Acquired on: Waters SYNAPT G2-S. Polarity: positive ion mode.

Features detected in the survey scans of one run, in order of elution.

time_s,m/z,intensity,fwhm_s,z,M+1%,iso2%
545,350.254,4.0e2,56,-,-,-
545,534.314,3.0e2,18,-,-,-
546,814.572,4.7e3,3,1,51,15
546,325.211,1.1e3,8,-,-,-
546,836.613,8.5e2,5,-,-,-
546,579.291,7.5e2,35,1,47,-
546,149.023,7.4e2,8,-,-,-
546,544.456,7.0e2,9,-,-,-
546,794.635,6.6e2,19,-,-,-
546,840.588,6.2e2,10,-,-,-
546,535.250,6.0e2,7,-,-,-
546,251.047,5.4e2,8,-,-,-
546,619.285,5.3e2,20,-,-,-
546,831.685,5.2e2,19,-,-,-
546,719.544,5.1e2,6,-,-,-
546,784.580,5.1e2,6,-,-,-
546,594.369,5.0e2,48,-,-,-
546,735.516,4.8e2,9,-,-,-
546,240.232,4.6e2,25,-,-,-
546,645.470,3.1e2,12,-,-,-
547,818.603,2.9e3,6,1,47,-
547,830.542,1.9e3,5,1,70,30
547,327.253,7.5e2,9,-,-,-
547,516.422,5.7e2,11,-,-,-
547,484.254,5.5e2,10,-,-,-
547,841.581,5.2e2,22,-,-,-
547,510.400,4.5e2,9,-,-,-
547,399.252,4.2e2,25,-,-,-
547,782.724,3.7e2,10,-,-,-
547,719.520,3.3e2,21,-,-,-
549,451.302,1.0e3,4,-,-,-
549,458.471,9.6e2,4,-,-,-
549,376.319,7.5e2,4,-,-,-
549,399.248,5.7e2,8,-,-,-
549,645.456,4.6e2,15,-,-,-
549,665.387,4.5e2,7,-,-,-
550,441.296,1.1e3,20,-,-,-
550,337.274,9.8e2,34,1,29,-
550,908.703,7.4e2,19,-,-,-
550,522.383,7.4e2,6,-,-,-
550,371.126,7.3e2,8,-,-,-
550,864.666,5.9e2,11,-,-,-
550,591.217,5.5e2,17,1,47,-
550,190.050,5.4e2,13,-,-,-
550,746.552,5.0e2,12,-,-,-
550,463.298,4.9e2,10,-,-,-
550,283.261,4.5e2,14,-,-,-
550,429.241,4.4e2,28,-,-,-
550,782.602,4.2e2,15,-,-,-
550,621.363,3.8e2,13,-,-,-
550,635.260,3.7e2,15,-,-,-
550,387.101,3.5e2,7,-,-,-
550,690.533,3.5e2,29,-,-,-
550,801.697,3.3e2,25,-,-,-
550,150.112,3.3e2,26,-,-,-
550,199.180,3.1e2,22,-,-,-
551,325.271,2.2e3,5,-,-,-
551,820.649,1.5e3,16,1,50,-
551,601.434,6.4e2,9,-,-,-
551,583.405,5.3e2,14,-,-,-
551,638.478,4.8e2,9,-,-,-
551,858.598,4.2e2,6,-,-,-
551,217.105,4.1e2,50,-,-,-
551,855.738,3.8e2,9,-,-,-
551,876.626,3.7e2,9,1,65,-
551,607.460,3.6e2,9,-,-,-
551,577.440,3.6e2,11,-,-,-
551,784.588,3.5e2,10,-,-,-
551,457.292,3.4e2,15,-,-,-
551,457.232,3.3e2,22,-,-,-
551,815.709,3.3e2,7,-,-,-
551,422.349,3.2e2,8,-,-,-
552,598.628,4.1e3,10,1,45,-
552,688.482,1.2e3,28,-,-,-
552,848.628,9.7e2,4,-,-,-
552,832.597,7.0e2,5,1,68,-
552,771.556,7.0e2,5,-,-,-
552,473.265,6.2e2,10,-,-,-
552,355.151,5.1e2,9,-,-,-
552,776.634,4.7e2,8,-,-,-
552,371.100,4.0e2,7,-,-,-
552,738.572,3.2e2,29,-,-,-
553,744.545,2.5e3,5,1,42,-
553,788.570,1.4e3,11,1,60,34
553,804.599,1.3e3,7,-,-,-
553,539.382,4.7e2,13,-,-,-
553,266.171,3.6e2,15,-,-,-
553,354.285,3.5e2,40,-,-,-
554,716.550,3.2e3,3,1,39,-
554,700.520,2.4e3,7,1,45,-
554,760.576,1.9e3,5,1,31,-
554,381.276,1.1e3,4,-,-,-
554,672.530,7.8e2,6,-,-,-
554,489.287,7.1e2,26,-,-,-
554,445.263,6.4e2,12,-,-,-
554,441.318,5.2e2,8,-,-,-
554,397.250,4.2e2,5,-,-,-
554,512.378,4.2e2,40,-,-,-
554,747.474,3.3e2,7,-,-,-
554,538.357,3.2e2,23,-,-,-
554,175.133,3.0e2,13,-,-,-
554,746.589,3.0e2,6,-,-,-
555,672.524,4.3e3,8,1,33,-
555,656.493,2.0e3,8,1,51,-
555,283.263,1.6e3,8,1,17,-
555,902.638,1.3e3,5,1,50,-
555,529.371,1.0e3,8,-,-,-
555,788.575,8.9e2,13,-,-,-
555,847.654,5.8e2,5,-,-,-
555,600.633,5.5e2,10,-,-,-
555,577.334,5.2e2,23,-,-,-
555,677.421,5.1e2,7,-,-,-
555,545.345,4.9e2,4,-,-,-
555,946.670,4.6e2,6,1,52,-
555,507.390,4.1e2,5,-,-,-
555,533.314,4.1e2,17,-,-,-
555,547.243,3.3e2,11,-,-,-
555,798.558,3.3e2,18,-,-,-
555,721.451,3.3e2,6,-,-,-
556,814.586,4.8e3,6,1,52,18
556,628.499,4.2e3,4,1,43,-
556,858.613,2.7e3,6,1,44,15
556,612.468,1.7e3,7,1,35,-
556,573.397,1.2e3,4,-,-,-
556,589.373,1.2e3,4,-,-,-
556,568.442,1.0e3,6,-,-,-
556,551.417,9.4e2,7,1,51,-
556,617.423,6.5e2,5,-,-,-
556,415.152,6.2e2,7,-,-,-
556,633.396,6.0e2,9,-,-,-
556,791.490,5.6e2,6,-,-,-
556,399.177,4.9e2,7,-,-,-
556,237.149,4.4e2,6,-,-,-
556,790.589,3.4e2,15,-,-,-
557,770.561,6.4e3,6,1,39,13
557,584.473,5.7e3,4,-,-,-
557,540.446,4.7e3,3,1,29,-
557,250.178,9.9e2,8,-,-,-
557,297.240,6.0e2,9,-,-,-
557,835.511,4.7e2,5,-,-,-
557,753.528,4.4e2,27,-,-,-
557,775.520,4.0e2,12,-,-,-
557,754.531,3.8e2,7,-,-,-
557,424.282,3.6e2,9,-,-,-
557,810.755,3.6e2,6,-,-,-
558,726.535,7.0e3,7,1,42,10
558,496.420,6.5e3,4,1,23,-
558,511.360,9.8e2,6,-,-,-
558,709.506,9.3e2,6,1,31,-
558,357.240,4.4e2,12,-,-,-
558,187.144,3.5e2,28,-,-,-
558,393.241,3.0e2,11,-,-,-
560,638.483,6.6e3,8,1,34,10
560,435.368,3.7e3,3,-,-,-
560,599.412,3.6e3,4,-,-,-
560,555.387,3.6e3,4,1,47,-
560,594.457,3.3e3,6,1,48,-
560,615.385,3.1e3,4,1,33,18
560,309.279,3.0e3,9,1,27,-
560,452.393,2.5e3,3,-,-,-
560,369.297,2.4e3,4,-,-,-
560,325.272,2.3e3,4,-,-,-
560,659.412,2.2e3,6,1,30,18
560,703.438,1.9e3,6,1,37,-
560,151.097,1.8e3,4,-,-,-
560,571.361,1.7e3,4,1,36,-
560,385.272,1.6e3,7,-,-,-
560,533.404,1.3e3,5,-,-,-
560,665.482,1.2e3,7,1,30,-
560,747.462,1.2e3,7,1,47,-
560,687.464,1.0e3,7,-,-,-
560,550.432,8.0e2,9,-,-,-
560,133.086,7.6e2,6,-,-,-
560,731.488,6.8e2,6,-,-,-
560,195.122,6.7e2,11,-,-,-
560,688.517,5.7e2,13,-,-,-
560,636.474,5.0e2,6,-,-,-
560,443.206,4.4e2,14,-,-,-
560,131.063,4.3e2,7,-,-,-
560,732.545,4.2e2,6,1,69,-
560,565.394,3.6e2,9,-,-,-
560,337.104,3.1e2,31,-,-,-
561,577.431,2.3e3,7,1,43,-
561,643.437,2.3e3,5,-,-,-
561,621.456,2.0e3,7,1,34,-
561,319.284,1.3e3,8,-,-,-
561,459.177,5.5e2,5,-,-,-
561,473.307,5.5e2,21,-,-,-
561,561.356,4.9e2,10,-,-,-
561,601.428,4.7e2,6,-,-,-
561,195.124,4.6e2,14,-,-,-
561,341.266,4.5e2,11,-,-,-
561,646.461,3.3e2,8,-,-,-
561,870.648,3.2e2,26,-,-,-
562,368.425,6.5e3,5,1,29,-
562,425.410,1.5e3,6,-,-,-
562,644.489,7.6e2,9,-,-,-
562,357.149,4.3e2,9,-,-,-
562,549.342,4.3e2,6,-,-,-
562,421.224,3.4e2,6,-,-,-
563,512.415,3.3e3,9,1,30,-
563,556.442,2.6e3,8,1,29,-
563,600.467,1.4e3,8,1,25,-
563,644.494,7.9e2,7,-,-,-
563,380.337,6.2e2,9,-,-,-
563,821.654,5.9e2,16,-,-,-
563,776.536,5.7e2,26,-,-,-
563,509.346,5.0e2,10,-,-,-
563,843.678,4.6e2,32,-,-,-
563,429.238,4.5e2,15,-,-,-
563,689.529,4.3e2,8,-,-,-
563,577.368,3.6e2,18,-,-,-
563,504.207,3.0e2,8,-,-,-
564,363.311,2.1e3,9,1,26,-
564,473.345,9.2e2,9,-,-,-
564,533.343,5.6e2,7,-,-,-
564,601.436,5.5e2,8,-,-,-
564,459.181,3.8e2,13,-,-,-
564,373.120,3.8e2,7,-,-,-
564,177.113,3.6e2,22,-,-,-
564,684.519,3.3e2,11,-,-,-
565,904.690,1.3e3,5,1,48,22
565,758.566,1.2e3,7,1,44,-
565,451.363,1.2e3,10,-,-,-
565,563.205,8.2e2,6,-,-,-
565,750.609,7.2e2,12,-,-,-
565,445.265,6.1e2,7,-,-,-
565,550.342,5.6e2,44,-,-,-
565,727.547,5.3e2,13,-,-,-
565,493.353,4.5e2,14,-,-,-
565,635.284,4.2e2,8,-,-,-
565,593.419,3.7e2,13,-,-,-
566,468.389,3.4e3,8,1,28,-
566,407.337,2.8e3,6,1,22,-
566,547.232,2.6e3,7,1,18,-
566,424.363,2.6e3,7,1,20,-
566,483.179,1.9e3,5,-,-,-
566,467.204,1.9e3,5,-,-,-
566,445.292,1.8e3,5,-,-,-
566,531.258,1.7e3,7,-,-,-
566,503.205,1.7e3,10,-,-,-
566,794.594,1.5e3,13,-,-,-
566,544.458,1.4e3,7,-,-,-
566,521.381,1.4e3,29,-,-,-
566,429.319,1.4e3,7,-,-,-
566,516.426,1.3e3,8,-,-,-
566,489.318,1.2e3,7,-,-,-
566,591.258,1.2e3,6,1,26,-
566,355.284,1.2e3,8,-,-,-
566,794.721,1.1e3,5,-,-,-
566,487.231,1.0e3,8,-,-,-
566,395.207,1.0e3,7,-,-,-
566,461.197,9.8e2,5,-,-,-
566,327.253,9.4e2,8,-,-,-
566,810.753,9.4e2,7,1,43,-
566,401.266,8.9e2,6,-,-,-
566,445.223,8.6e2,4,-,-,-
566,575.284,8.1e2,8,-,-,-
566,339.159,7.9e2,9,-,-,-
566,850.782,7.6e2,8,-,-,-
566,822.753,7.1e2,6,1,77,-
566,133.064,6.9e2,6,-,-,-
566,385.291,6.8e2,10,-,-,-
566,198.991,6.1e2,5,-,-,-
566,843.690,6.1e2,8,-,-,-
566,829.723,5.8e2,8,-,-,-
566,845.697,5.8e2,13,-,-,-
566,876.795,5.7e2,10,-,-,-
566,815.711,5.6e2,7,-,-,-
566,240.232,5.5e2,7,-,-,-
566,789.634,5.4e2,20,-,-,-
566,817.664,5.3e2,12,-,-,-
566,841.664,5.2e2,14,-,-,-
566,698.592,5.1e2,17,-,-,-
566,423.240,4.9e2,5,-,-,-
566,857.703,4.9e2,16,-,-,-
566,371.104,4.5e2,10,-,-,-
566,836.622,4.3e2,23,-,-,-
566,519.179,3.9e2,9,-,-,-
566,149.024,3.7e2,6,-,-,-
566,549.488,3.4e2,11,-,-,-
566,813.695,3.3e2,30,-,-,-
566,325.213,3.3e2,13,-,-,-
566,825.693,3.3e2,12,-,-,-
566,799.673,3.1e2,9,-,-,-
566,714.536,2.9e2,5,-,-,-
567,776.622,1.2e3,11,1,76,-
567,355.132,7.5e2,8,-,-,-
567,313.273,7.1e2,47,-,-,-
567,539.377,6.5e2,46,-,-,-
567,758.221,5.9e2,33,1,71,-
567,236.167,5.7e2,9,-,-,-
567,836.767,5.4e2,14,-,-,-
567,808.738,5.4e2,9,-,-,-
567,665.493,4.8e2,11,-,-,-
567,823.313,4.4e2,14,-,-,-
567,691.490,4.0e2,45,-,-,-
567,813.626,3.8e2,12,-,-,-
567,705.533,3.6e2,14,-,-,-
567,817.674,3.3e2,23,-,-,-
567,557.403,3.2e2,8,-,-,-
567,841.722,3.1e2,13,-,-,-
567,831.557,3.0e2,8,-,-,-
568,814.576,1.8e3,7,1,37,-
568,523.360,1.5e3,4,-,-,-
568,830.541,8.8e2,5,-,-,-
568,796.737,6.7e2,9,1,42,-
568,481.295,6.5e2,9,-,-,-
568,551.500,6.3e2,8,-,-,-
568,824.766,6.2e2,8,-,-,-
568,784.583,5.9e2,9,1,72,-
568,848.769,5.0e2,13,-,-,-
568,537.489,4.6e2,7,-,-,-
568,898.769,3.9e2,7,-,-,-
568,834.755,3.8e2,7,-,-,-
568,689.537,3.7e2,4,-,-,-
568,815.644,3.5e2,14,-,-,-
568,607.228,3.3e2,9,-,-,-
568,104.071,3.3e2,10,-,-,-
568,827.645,3.0e2,12,-,-,-
569,279.093,1.8e3,136,-,-,-
569,774.595,1.2e3,6,-,-,-
569,565.386,9.9e2,45,-,-,-
569,465.319,7.3e2,9,-,-,-
569,663.456,5.2e2,9,-,-,-
569,831.681,5.1e2,12,-,-,-
569,732.542,4.4e2,8,-,-,-
569,563.357,4.3e2,7,-,-,-
569,483.368,4.2e2,6,-,-,-
569,719.531,4.0e2,13,-,-,-
569,870.699,3.4e2,8,-,-,-
569,903.727,3.3e2,8,-,-,-
569,844.679,3.0e2,11,-,-,-
570,730.569,1.5e3,5,1,46,-
570,732.592,4.7e2,12,1,63,-
570,826.625,4.7e2,25,-,-,-
570,531.365,4.3e2,6,-,-,-
570,797.551,4.1e2,20,-,-,-
570,680.493,3.9e2,5,1,56,-
570,351.142,3.7e2,22,-,-,-
570,194.118,3.6e2,13,-,-,-
572,686.543,1.7e3,6,1,37,-
572,414.431,4.8e2,7,-,-,-
572,724.518,4.1e2,10,-,-,-
572,737.551,3.8e2,14,-,-,-
572,745.535,3.8e2,16,-,-,-
572,575.104,3.0e2,12,-,-,-
573,642.516,2.2e3,3,-,-,-
573,845.685,6.2e2,5,-,-,-
573,819.599,5.8e2,9,-,-,-
573,686.551,5.7e2,10,-,-,-
573,705.507,5.0e2,34,1,41,-
573,636.469,3.9e2,6,-,-,-
574,598.487,2.7e3,4,1,44,-
574,759.221,5.9e2,32,1,65,-
574,512.419,4.2e2,5,-,-,-
574,732.521,4.1e2,13,-,-,-
574,577.375,3.9e2,17,-,-,-
574,675.519,3.9e2,10,-,-,-
574,442.300,3.0e2,14,-,-,-
575,554.462,3.1e3,3,1,31,-
575,733.517,1.2e3,8,-,-,-
575,509.324,5.5e2,25,-,-,-
575,734.529,5.0e2,7,-,-,-
575,429.242,4.4e2,14,-,-,-
575,550.419,4.2e2,8,-,-,-
575,481.869,3.9e2,5,-,-,-
575,704.548,3.6e2,32,-,-,-
575,857.688,3.3e2,14,-,-,-
576,689.490,3.0e3,4,1,32,-
576,510.435,2.6e3,4,-,-,-
576,405.357,2.4e3,5,-,-,-
576,466.410,2.0e3,5,-,-,-
576,449.384,1.7e3,3,-,-,-
576,284.295,1.3e3,7,-,-,-
576,385.235,8.7e2,5,-,-,-
576,962.738,5.9e2,6,1,92,-
576,339.287,5.7e2,4,-,-,-
576,301.075,5.5e2,18,-,-,-
576,387.135,4.7e2,7,-,-,-
576,149.023,4.1e2,8,-,-,-
576,551.504,4.1e2,16,-,-,-
576,195.123,3.3e2,17,-,-,-
577,383.313,5.0e2,6,-,-,-
577,794.637,3.9e2,9,-,-,-
577,723.624,3.5e2,11,-,-,-
577,716.544,3.0e2,12,-,-,-
578,623.451,4.5e3,3,-,-,-
578,645.463,3.9e3,4,-,-,-
578,401.238,8.2e2,57,-,-,-
578,304.300,6.9e2,40,-,-,-
578,510.326,3.2e2,24,-,-,-
578,399.160,3.1e2,6,-,-,-
578,435.200,3.0e2,28,-,-,-
578,783.596,3.0e2,18,-,-,-
579,601.438,4.8e3,3,-,-,-
579,694.519,4.0e2,7,-,-,-
579,677.477,3.4e2,14,-,-,-
579,187.144,3.3e2,19,-,-,-
579,614.489,3.2e2,12,-,-,-
